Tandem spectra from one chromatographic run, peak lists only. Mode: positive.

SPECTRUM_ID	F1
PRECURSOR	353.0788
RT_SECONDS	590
No.	Mass	Abundance
1	110.082	349
2	134.985	380
3	178.879	542
4	300.181	349
5	315.199	356
6	319.154	441
7	333.202	349
8	351.106	403
9	351.214	891
10	353.082	999
//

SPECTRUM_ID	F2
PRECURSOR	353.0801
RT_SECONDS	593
No.	Mass	Abundance
1	101.076	290
2	116.122	338
3	179.068	290
4	285.164	265
5	304.121	314
6	333.308	261
7	351.109	280
8	351.208	999
9	351.252	449
10	353.077	970
//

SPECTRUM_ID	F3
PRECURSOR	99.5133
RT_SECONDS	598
No.	Mass	Abundance
1	78.000	50
2	78.997	89
3	87.004	473
4	88.005	999
5	89.003	327
6	90.006	57
7	96.012	87
8	96.870	53
9	97.010	896
10	98.008	305
//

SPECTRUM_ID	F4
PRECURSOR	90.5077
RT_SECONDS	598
No.	Mass	Abundance
1	78.000	182
2	78.997	89
3	79.019	277
4	79.996	138
5	81.076	111
6	84.996	120
7	87.005	999
8	88.005	839
9	88.022	320
10	89.004	450
//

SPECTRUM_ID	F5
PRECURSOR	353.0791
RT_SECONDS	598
No.	Mass	Abundance
1	78.882	460
2	108.861	396
3	136.091	409
4	151.111	500
5	218.956	513
6	230.149	415
7	238.936	402
8	282.879	454
9	351.212	798
10	353.080	999
//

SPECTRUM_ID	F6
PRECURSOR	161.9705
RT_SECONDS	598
No.	Mass	Abundance
1	113.962	518
2	114.957	675
3	115.967	534
4	116.969	513
5	117.981	460
6	131.910	387
7	141.959	753
8	143.955	999
9	159.971	481
10	161.971	732
//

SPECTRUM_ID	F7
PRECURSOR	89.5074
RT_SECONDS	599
No.	Mass	Abundance
1	77.999	138
2	82.997	49
3	86.007	53
4	87.005	999
//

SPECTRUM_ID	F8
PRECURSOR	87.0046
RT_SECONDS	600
No.	Mass	Abundance
1	77.002	439
2	77.998	867
3	82.002	463
4	82.997	278
5	85.093	370
6	87.005	999
//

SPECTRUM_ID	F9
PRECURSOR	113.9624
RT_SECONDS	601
No.	Mass	Abundance
1	84.972	19
2	87.983	17
3	90.946	108
4	91.926	20
5	91.951	18
6	99.005	29
7	100.941	19
8	108.008	27
9	111.010	20
10	113.962	999
//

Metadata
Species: Homo sapiens
Instrument: maXis
Preparation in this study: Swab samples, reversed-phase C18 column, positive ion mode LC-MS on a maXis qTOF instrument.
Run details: method: C18 column, positive mode, maXis; material: swab, nose
Dataset: Surferbiome Morocco
